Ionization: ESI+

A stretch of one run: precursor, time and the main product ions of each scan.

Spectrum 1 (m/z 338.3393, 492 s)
-----
81.070	18
94.071	7
109.101	7
123.079	8
128.104	14
142.119	9
159.117	7
199.234	12
261.136	8
268.251	11
303.305	16
321.313	18
322.308	10
338.340	100
-----

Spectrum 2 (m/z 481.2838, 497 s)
-----
85.101	6
156.095	4
184.892	8
190.898	4
261.032	9
275.104	5
294.992	7
314.915	10
332.760	4
343.130	6
403.767	9
409.796	4
478.905	7
481.286	100
-----

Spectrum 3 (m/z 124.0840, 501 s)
-----
116.974	2
124.087	100
-----

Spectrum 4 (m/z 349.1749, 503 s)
-----
121.000	100
211.015	83
259.019	96
294.119	70
347.179	74
-----

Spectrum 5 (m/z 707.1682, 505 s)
-----
188.918	4
199.195	5
208.899	4
287.011	6
299.072	6
329.172	5
349.133	5
355.068	5
373.104	5
375.092	7
431.088	5
445.121	7
705.287	5
707.167	100
-----

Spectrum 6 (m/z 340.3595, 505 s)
-----
83.088	4
88.076	10
99.118	5
100.075	3
109.098	3
198.053	4
209.074	3
225.090	3
244.854	5
255.094	3
321.320	8
338.233	5
338.352	10
340.358	100
-----

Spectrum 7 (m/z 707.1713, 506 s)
-----
178.037	4
184.895	4
217.106	4
260.085	5
284.821	4
285.011	4
287.027	6
350.196	4
355.069	8
356.071	4
371.117	5
629.550	4
654.116	5
707.169	100
-----

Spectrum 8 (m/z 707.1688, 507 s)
-----
159.039	4
167.053	4
181.176	4
243.073	4
286.010	7
307.141	4
361.024	6
371.096	7
386.750	4
409.075	5
448.063	4
470.883	4
613.533	4
707.166	100
-----

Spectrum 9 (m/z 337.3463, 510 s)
-----
82.073	79
83.058	79
85.105	47
114.089	71
198.181	55
209.080	42
213.205	47
235.232	55
282.275	55
296.112	53
303.305	100
321.300	87
335.153	61
335.172	63
-----

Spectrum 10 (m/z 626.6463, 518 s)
-----
190.904	9
243.942	8
247.934	10
290.936	8
333.949	5
412.981	5
455.979	6
476.997	6
559.022	12
622.023	10
623.034	100
624.029	56
625.005	5
625.036	8
-----

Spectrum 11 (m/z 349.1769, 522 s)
-----
151.097	100
182.090	94
214.096	58
307.123	58
-----

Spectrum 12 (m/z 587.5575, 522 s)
-----
162.907	6
218.109	8
247.205	5
248.864	8
249.867	7
256.120	5
311.141	6
331.186	4
420.885	6
481.103	5
544.934	5
557.998	6
586.040	12
587.551	100
-----

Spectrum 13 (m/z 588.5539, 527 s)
-----
137.061	19
197.083	13
208.916	11
209.082	12
305.040	11
313.158	11
334.963	10
362.782	18
417.203	10
419.188	11
456.988	10
475.174	16
586.046	17
588.553	100
-----

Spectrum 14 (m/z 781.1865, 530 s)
-----
174.063	5
224.069	7
342.769	6
342.992	5
355.068	5
371.087	10
372.099	14
446.990	5
452.693	6
505.715	5
566.755	5
625.325	6
739.025	6
781.189	100
-----

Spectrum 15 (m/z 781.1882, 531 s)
-----
175.128	9
223.063	8
223.087	7
263.119	9
309.970	7
339.043	9
356.070	14
357.038	10
385.077	8
409.262	11
481.012	8
539.974	10
778.221	7
781.193	100
-----

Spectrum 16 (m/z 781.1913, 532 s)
-----
187.153	8
244.839	8
255.071	9
284.815	13
300.146	9
319.162	11
343.984	8
371.107	8
373.098	10
402.730	8
595.215	11
735.426	9
778.864	10
781.188	100
-----

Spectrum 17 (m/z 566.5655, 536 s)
-----
108.083	6
190.909	4
281.298	10
282.280	100
283.284	24
299.314	4
300.310	6
309.324	21
310.311	83
311.317	24
327.342	14
328.348	4
564.410	5
566.570	40
-----

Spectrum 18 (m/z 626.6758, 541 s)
-----
190.904	11
247.907	11
248.916	13
287.950	16
291.825	10
311.962	9
393.968	13
394.975	17
416.982	10
476.989	19
540.989	13
541.021	13
623.030	100
624.033	47
-----

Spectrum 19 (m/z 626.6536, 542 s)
-----
186.956	6
190.902	16
191.903	8
208.914	9
245.934	14
329.959	8
352.949	7
479.007	7
541.006	10
559.018	10
623.034	100
623.132	7
624.037	76
625.023	6
-----

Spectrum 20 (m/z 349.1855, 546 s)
-----
347.161	5
347.248	8
349.184	100
-----

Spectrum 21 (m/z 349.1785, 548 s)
-----
113.062	80
206.185	84
347.146	72
347.192	100
-----

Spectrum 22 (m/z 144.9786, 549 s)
-----
92.947	3
117.958	4
121.965	100
123.964	10
131.964	9
-----

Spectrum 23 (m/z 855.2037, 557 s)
-----
90.977	6
190.905	6
223.056	7
225.066	11
260.171	5
301.054	7
355.065	6
356.069	9
372.069	8
372.112	7
373.109	9
645.026	6
685.050	6
855.203	100
-----

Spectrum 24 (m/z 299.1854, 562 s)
-----
79.039	6
90.978	7
132.067	6
169.079	6
184.893	9
185.895	9
195.125	6
212.219	6
253.175	6
254.181	11
257.160	6
282.274	6
293.923	9
299.182	100
-----

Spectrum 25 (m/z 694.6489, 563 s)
-----
178.031	9
181.063	11
190.901	100
191.904	13
192.075	8
192.898	8
208.911	16
245.084	8
285.067	12
294.112	8
295.124	8
309.825	9
311.302	9
692.495	8
-----

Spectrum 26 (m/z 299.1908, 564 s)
-----
80.946	10
89.060	7
115.957	5
131.087	11
162.874	5
197.115	6
201.075	6
210.147	5
216.140	6
251.909	6
283.152	10
283.176	15
297.170	6
299.187	100
-----

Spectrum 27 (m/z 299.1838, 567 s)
-----
90.974	6
184.884	13
186.906	7
212.133	10
237.054	5
241.171	7
253.183	11
257.224	7
259.033	5
272.133	6
282.297	5
297.211	6
299.180	100
-----

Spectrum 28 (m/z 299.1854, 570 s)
-----
107.084	5
109.097	5
133.084	6
167.146	5
174.968	5
181.058	5
242.105	6
243.085	6
299.183	100
-----

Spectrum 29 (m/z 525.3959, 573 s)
-----
90.977	8
173.082	14
190.901	100
191.906	19
192.955	8
205.122	13
208.910	18
223.096	8
358.809	16
391.809	8
484.026	11
522.583	9
523.431	12
525.391	93
-----

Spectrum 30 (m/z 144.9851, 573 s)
-----
103.952	4
121.965	100
123.963	13
123.987	3
131.964	13
135.970	6
-----

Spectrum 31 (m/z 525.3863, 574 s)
-----
188.911	18
189.098	5
190.902	100
191.902	9
208.910	10
226.951	6
264.991	7
291.155	6
300.060	5
359.117	6
399.098	6
407.043	7
522.565	6
522.595	8
-----

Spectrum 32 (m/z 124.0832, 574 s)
-----
83.064	2
84.041	2
84.083	1
115.963	1
124.087	100
-----

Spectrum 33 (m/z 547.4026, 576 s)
-----
165.029	7
181.084	7
193.012	45
203.052	9
210.130	9
250.089	7
305.140	100
305.195	10
306.137	46
323.150	11
346.077	10
377.007	9
508.929	10
533.920	7
-----

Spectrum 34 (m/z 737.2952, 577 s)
-----
173.078	9
237.072	8
248.861	6
255.116	7
261.074	6
302.818	6
420.957	9
511.160	7
567.037	8
569.386	100
570.382	30
571.390	21
697.019	6
699.007	7
-----

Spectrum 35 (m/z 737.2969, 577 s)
-----
397.168	7
398.997	8
457.245	8
459.228	6
531.403	7
568.218	7
569.380	100
569.459	6
570.158	6
570.387	17
570.415	17
571.396	9
572.446	8
573.233	7
-----

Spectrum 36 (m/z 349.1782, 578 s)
-----
169.973	5
171.062	6
211.095	4
234.888	6
263.156	5
282.967	6
295.143	4
320.162	7
333.206	5
347.168	6
349.179	100
-----

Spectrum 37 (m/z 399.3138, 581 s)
-----
133.976	8
208.926	9
238.112	11
262.150	7
284.816	7
308.980	11
333.142	7
337.996	8
367.998	7
379.006	9
379.311	7
388.005	9
396.238	7
399.308	100
-----

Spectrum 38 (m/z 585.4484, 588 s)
-----
80.947	9
82.944	3
117.065	3
132.984	3
179.069	2
190.903	7
191.904	4
208.911	2
246.870	2
248.858	3
431.979	2
442.983	2
582.445	2
585.450	100
-----

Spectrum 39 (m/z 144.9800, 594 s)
-----
103.046	5
121.965	100
131.960	25
138.955	6
144.982	54
-----

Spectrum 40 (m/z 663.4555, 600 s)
-----
160.061	8
232.120	9
363.031	10
383.145	16
439.194	21
440.194	16
495.267	63
496.273	30
551.331	39
552.334	9
607.400	39
608.397	20
642.052	10
663.457	100
-----

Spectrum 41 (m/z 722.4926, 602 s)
-----
327.075	3
383.141	5
384.140	3
439.200	4
495.268	8
496.266	6
551.333	7
607.392	8
608.396	5
663.461	13
664.448	11
685.436	100
686.438	31
687.438	3
-----

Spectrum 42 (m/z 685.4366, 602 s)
-----
685.436	100
-----

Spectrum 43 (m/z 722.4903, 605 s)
-----
226.955	3
383.143	7
439.206	3
440.208	2
495.265	9
551.332	7
552.336	3
607.391	7
614.796	3
663.456	16
664.459	4
685.434	100
686.436	24
703.445	2
-----

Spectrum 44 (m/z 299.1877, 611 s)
-----
90.975	50
173.050	88
213.008	100
258.924	50
265.925	53
274.920	74
293.974	56
-----

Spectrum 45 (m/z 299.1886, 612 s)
-----
97.064	37
181.058	34
184.884	100
190.907	29
211.130	27
216.924	44
258.026	31
272.976	64
283.172	58
-----

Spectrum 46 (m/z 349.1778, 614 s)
-----
154.963	84
158.990	51
210.070	68
235.011	57
248.115	51
263.080	76
315.001	43
331.001	59
347.132	100
347.179	43
-----

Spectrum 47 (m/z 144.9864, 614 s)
-----
119.972	3
121.965	100
123.962	10
131.963	13
135.965	2
-----

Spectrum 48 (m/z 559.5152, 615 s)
-----
129.988	5
152.044	4
170.098	4
173.075	5
194.081	7
197.076	6
226.953	6
249.044	5
291.195	5
319.115	6
322.975	5
411.204	6
557.433	5
559.522	100
-----

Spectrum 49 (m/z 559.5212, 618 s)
-----
82.943	1
158.961	1
171.064	2
174.085	1
226.941	1
237.110	1
255.933	1
301.142	1
333.006	1
335.186	2
361.031	2
382.223	2
518.973	1
559.517	100
-----

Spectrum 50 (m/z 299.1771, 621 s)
-----
80.949	5
90.962	5
111.077	5
116.105	8
132.990	7
162.988	6
184.891	5
190.995	7
217.098	4
235.038	7
243.156	5
299.181	100
-----

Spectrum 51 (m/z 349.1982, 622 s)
-----
107.040	92
129.010	88
216.103	92
218.040	76
277.142	100
280.969	76
282.972	84
287.991	80
347.164	84
347.194	68
-----

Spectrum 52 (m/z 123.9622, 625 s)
-----
82.066	72
83.058	44
123.963	100
-----

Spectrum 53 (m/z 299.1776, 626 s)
-----
85.998	4
90.976	11
124.087	4
163.055	4
223.207	4
241.044	6
252.875	5
255.111	4
283.172	10
297.246	6
299.182	100
-----

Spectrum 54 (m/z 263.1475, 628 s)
-----
129.985	4
150.958	4
200.085	4
220.099	5
220.867	4
228.890	6
233.899	7
238.882	5
240.876	4
243.881	7
244.111	4
251.894	4
258.884	4
261.130	100
-----

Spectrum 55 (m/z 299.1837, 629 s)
-----
82.942	7
129.053	5
132.986	7
148.093	10
176.105	7
179.062	6
184.889	5
215.066	6
228.144	7
252.865	6
254.170	6
274.128	7
299.183	100
-----
